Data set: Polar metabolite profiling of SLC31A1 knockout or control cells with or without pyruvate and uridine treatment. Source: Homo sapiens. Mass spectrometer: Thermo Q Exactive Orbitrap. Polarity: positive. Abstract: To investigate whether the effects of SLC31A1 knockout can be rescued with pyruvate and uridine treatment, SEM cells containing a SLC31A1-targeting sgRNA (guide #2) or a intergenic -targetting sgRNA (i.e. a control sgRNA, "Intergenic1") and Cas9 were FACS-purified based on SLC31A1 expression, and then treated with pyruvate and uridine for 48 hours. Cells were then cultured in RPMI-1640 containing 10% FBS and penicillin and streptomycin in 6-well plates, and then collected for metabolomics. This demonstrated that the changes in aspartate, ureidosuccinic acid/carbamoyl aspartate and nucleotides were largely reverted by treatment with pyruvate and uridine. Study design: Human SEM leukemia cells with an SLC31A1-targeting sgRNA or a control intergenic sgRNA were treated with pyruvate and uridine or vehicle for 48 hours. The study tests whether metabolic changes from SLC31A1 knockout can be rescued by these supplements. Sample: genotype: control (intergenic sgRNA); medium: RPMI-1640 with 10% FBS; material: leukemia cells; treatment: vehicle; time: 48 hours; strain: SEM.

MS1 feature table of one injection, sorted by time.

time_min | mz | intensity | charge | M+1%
8.53 | 394.132 | 1.6e5 | - | -
8.53 | 568.148 | 1.6e5 | - | -
8.53 | 424.144 | 1.3e5 | - | -
8.53 | 540.156 | 1.0e5 | - | -
8.53 | 211.019 | 9.6e4 | - | -
8.53 | 306.098 | 9.4e4 | - | -
8.53 | 165.081 | 9.0e4 | - | -
8.53 | 288.055 | 8.9e4 | - | -
8.53 | 327.007 | 7.8e4 | - | -
8.53 | 542.172 | 7.3e4 | - | -
8.53 | 472.146 | 7.2e4 | - | -
8.53 | 167.092 | 7.1e4 | - | -
8.53 | 168.069 | 6.9e4 | - | -
8.53 | 120.044 | 6.9e4 | - | -
8.53 | 165.051 | 6.6e4 | - | -
8.53 | 482.149 | 5.1e4 | - | -
8.53 | 444.378 | 4.9e4 | - | -
8.55 | 133.063 | 3.0e5 | - | -
8.55 | 164.091 | 2.6e5 | - | -
8.55 | 175.072 | 2.0e5 | - | -
8.55 | 375.197 | 1.2e5 | - | -
8.55 | 365.070 | 1.1e5 | - | -
8.55 | 290.134 | 9.7e4 | - | -
8.55 | 461.358 | 7.9e4 | - | -
8.55 | 332.146 | 7.5e4 | - | -
8.55 | 410.072 | 7.2e4 | - | -
8.55 | 460.077 | 4.1e4 | - | -
8.58 | 135.096 | 3.6e5 | - | -
8.58 | 463.088 | 1.5e5 | - | -
8.58 | 371.040 | 1.1e5 | - | -
8.58 | 165.095 | 7.4e4 | - | -
8.58 | 140.126 | 6.8e4 | - | -
8.58 | 101.060 | 6.6e4 | - | -
8.58 | 455.122 | 4.8e4 | - | -
8.60 | 251.124 | 3.7e5 | - | -
8.60 | 294.109 | 2.6e5 | - | -
8.60 | 128.143 | 1.7e5 | - | -
8.60 | 688.107 | 1.2e5 | - | -
8.60 | 96.044 | 9.2e4 | - | -
8.60 | 258.136 | 8.6e4 | - | -
8.60 | 309.128 | 6.5e4 | - | -
8.60 | 82.052 | 4.6e4 | - | -
8.60 | 294.054 | 4.5e4 | - | -
8.63 | 123.040 | 1.5e5 | - | -
8.63 | 284.106 | 1.3e5 | - | -
8.63 | 432.142 | 1.1e5 | - | -
8.63 | 362.083 | 1.1e5 | - | -
8.63 | 248.096 | 7.5e4 | - | -
8.65 | 189.196 | 3.8e5 | - | -
8.65 | 98.984 | 2.4e5 | - | -
8.65 | 86.096 | 1.9e5 | - | -
8.65 | 71.073 | 1.8e5 | - | -
8.65 | 426.123 | 1.6e5 | - | -
8.65 | 131.082 | 8.1e4 | - | -
8.65 | 166.062 | 7.2e4 | - | -
8.68 | 480.114 | 1.4e5 | - | -
8.68 | 232.101 | 1.1e5 | - | -
8.68 | 441.130 | 1.1e5 | - | -
8.68 | 257.066 | 6.1e4 | - | -
8.70 | 373.053 | 3.6e5 | - | -
8.70 | 430.107 | 3.2e5 | - | -
8.70 | 296.097 | 3.1e5 | - | -
8.70 | 292.114 | 2.4e5 | - | -
8.70 | 230.027 | 2.1e5 | - | -
8.70 | 447.111 | 1.4e5 | - | -
8.70 | 431.078 | 1.4e5 | - | -
8.70 | 367.037 | 1.4e5 | - | -
8.70 | 372.057 | 1.2e5 | - | -
8.70 | 367.101 | 1.1e5 | - | -
8.70 | 127.020 | 1.1e5 | - | -
8.70 | 351.072 | 1.1e5 | - | -
8.70 | 377.070 | 1.1e5 | - | -
8.70 | 458.085 | 1.0e5 | - | -
8.70 | 211.071 | 7.8e4 | - | -
8.70 | 458.100 | 5.9e4 | - | -
8.73 | 368.098 | 3.7e5 | - | -
8.73 | 307.065 | 1.8e5 | - | -
8.73 | 315.069 | 1.6e5 | - | -
8.73 | 230.079 | 1.6e5 | - | -
8.73 | 284.097 | 1.6e5 | - | -
8.73 | 332.097 | 1.4e5 | - | -
8.73 | 282.081 | 1.2e5 | - | -
8.73 | 101.017 | 1.2e5 | - | -
8.73 | 295.084 | 9.9e4 | - | -
8.73 | 361.123 | 8.9e4 | - | -
8.73 | 633.064 | 8.1e4 | - | -
8.73 | 317.047 | 7.6e4 | - | -
8.73 | 558.164 | 6.8e4 | - | -
8.73 | 185.044 | 6.1e4 | - | -
8.75 | 324.091 | 3.1e5 | - | -
8.75 | 405.099 | 3.0e5 | - | -
8.75 | 773.069 | 2.1e5 | - | -
8.75 | 178.071 | 1.8e5 | - | -
8.75 | 501.066 | 1.7e5 | - | -
8.75 | 523.048 | 1.7e5 | - | -
8.75 | 312.092 | 1.6e5 | - | -
8.75 | 552.102 | 1.4e5 | - | -
8.75 | 304.065 | 1.3e5 | - | -
8.75 | 329.086 | 1.3e5 | - | -
8.75 | 246.061 | 1.2e5 | - | -
8.75 | 436.107 | 1.2e5 | - | -
8.75 | 108.011 | 1.1e5 | - | -
8.75 | 562.104 | 1.0e5 | - | -
8.75 | 266.106 | 8.5e4 | - | -
8.75 | 318.092 | 7.3e4 | - | -
8.75 | 503.101 | 6.7e4 | - | -
8.77 | 399.011 | 4.0e5 | - | -
8.77 | 319.063 | 3.8e5 | - | -
8.77 | 232.043 | 3.7e5 | - | -
8.77 | 291.069 | 3.6e5 | - | -
8.77 | 148.004 | 3.5e5 | - | -
8.77 | 351.009 | 3.3e5 | - | -
8.77 | 168.011 | 3.2e5 | - | -
8.77 | 249.061 | 2.6e5 | - | -
8.77 | 398.032 | 2.2e5 | - | -
8.77 | 306.081 | 2.0e5 | - | -
8.77 | 264.071 | 1.9e5 | - | -
8.77 | 289.054 | 1.8e5 | - | -
8.77 | 611.081 | 1.7e5 | - | -
8.77 | 279.071 | 1.6e5 | - | -
8.77 | 373.036 | 1.6e5 | - | -
8.77 | 143.048 | 1.4e5 | - | -
8.77 | 267.118 | 1.2e5 | - | -
8.77 | 435.018 | 1.2e5 | - | -
8.77 | 243.049 | 1.1e5 | - | -
8.77 | 176.055 | 1.0e5 | - | -
8.77 | 736.097 | 9.8e4 | - | -
8.77 | 359.058 | 8.6e4 | - | -
8.77 | 460.076 | 8.4e4 | - | -
8.77 | 414.058 | 8.1e4 | - | -
8.77 | 387.089 | 6.3e4 | - | -
8.80 | 248.076 | 3.7e5 | - | -
8.80 | 433.107 | 2.6e5 | - | -
8.80 | 337.093 | 2.1e5 | - | -
8.80 | 72.080 | 2.1e5 | - | -
8.80 | 374.129 | 1.9e5 | - | -
8.80 | 84.043 | 1.4e5 | - | -
8.80 | 398.016 | 1.4e5 | - | -
8.80 | 424.107 | 1.3e5 | - | -
8.80 | 305.049 | 7.5e4 | - | -
8.80 | 286.113 | 6.6e4 | - | -
8.82 | 486.071 | 3.8e5 | - | -
8.82 | 218.066 | 2.3e5 | - | -
8.82 | 156.029 | 1.9e5 | - | -
8.82 | 391.017 | 1.2e5 | - | -
8.82 | 273.072 | 1.1e5 | - | -
8.82 | 159.029 | 1.1e5 | - | -
8.82 | 485.074 | 1.1e5 | - | -
8.82 | 126.055 | 9.5e4 | - | -
8.82 | 308.097 | 7.3e4 | - | -
8.85 | 335.091 | 3.8e5 | - | -
8.85 | 95.013 | 3.3e5 | - | -
8.85 | 291.082 | 3.2e5 | - | -
8.85 | 288.069 | 3.0e5 | - | -
8.85 | 206.066 | 2.8e5 | - | -
8.85 | 98.984 | 2.4e5 | - | -
8.85 | 270.054 | 2.2e5 | - | -
8.85 | 276.998 | 1.7e5 | - | -
8.85 | 92.016 | 1.3e5 | - | -
8.85 | 146.980 | 1.2e5 | - | -
8.85 | 405.208 | 1.1e5 | - | -
8.85 | 197.056 | 1.0e5 | - | -
8.85 | 491.100 | 9.3e4 | - | -
8.85 | 214.032 | 7.5e4 | - | -
8.85 | 486.144 | 7.5e4 | - | -
8.85 | 385.073 | 6.8e4 | - | -
8.85 | 269.106 | 6.1e4 | - | -
8.87 | 294.101 | 3.3e5 | - | -
8.87 | 237.006 | 2.6e5 | - | -
8.87 | 248.035 | 2.1e5 | - | -
8.87 | 394.077 | 2.1e5 | - | -
8.87 | 97.027 | 2.0e5 | - | -
8.87 | 255.017 | 1.9e5 | - | -
8.87 | 128.034 | 1.8e5 | - | -
8.87 | 314.108 | 1.6e5 | - | -
8.87 | 584.067 | 1.4e5 | - | -
8.87 | 316.058 | 1.4e5 | - | -
8.87 | 87.016 | 1.3e5 | - | -
8.87 | 338.085 | 1.2e5 | - | -
8.87 | 460.053 | 1.1e5 | - | -
8.87 | 228.111 | 1.0e5 | - | -
8.87 | 385.043 | 1.0e5 | - | -
8.87 | 310.039 | 9.8e4 | - | -
8.87 | 331.064 | 9.1e4 | - | -
8.90 | 410.072 | 1.4e5 | - | -
8.90 | 171.055 | 1.4e5 | - | -
8.90 | 390.102 | 1.2e5 | - | -
8.90 | 182.058 | 9.2e4 | - | -
8.90 | 379.133 | 8.5e4 | - | -
8.90 | 456.058 | 7.0e4 | - | -
8.90 | 182.045 | 6.4e4 | - | -
8.92 | 147.029 | 3.5e5 | - | -
8.92 | 347.096 | 2.3e5 | - | -
8.92 | 531.092 | 1.8e5 | - | -
8.92 | 258.054 | 1.6e5 | - | -
8.92 | 551.074 | 1.5e5 | - | -
8.92 | 327.070 | 1.4e5 | - | -
8.92 | 113.023 | 1.2e5 | - | -
8.92 | 213.160 | 9.3e4 | - | -
8.95 | 158.154 | 3.2e5 | - | -
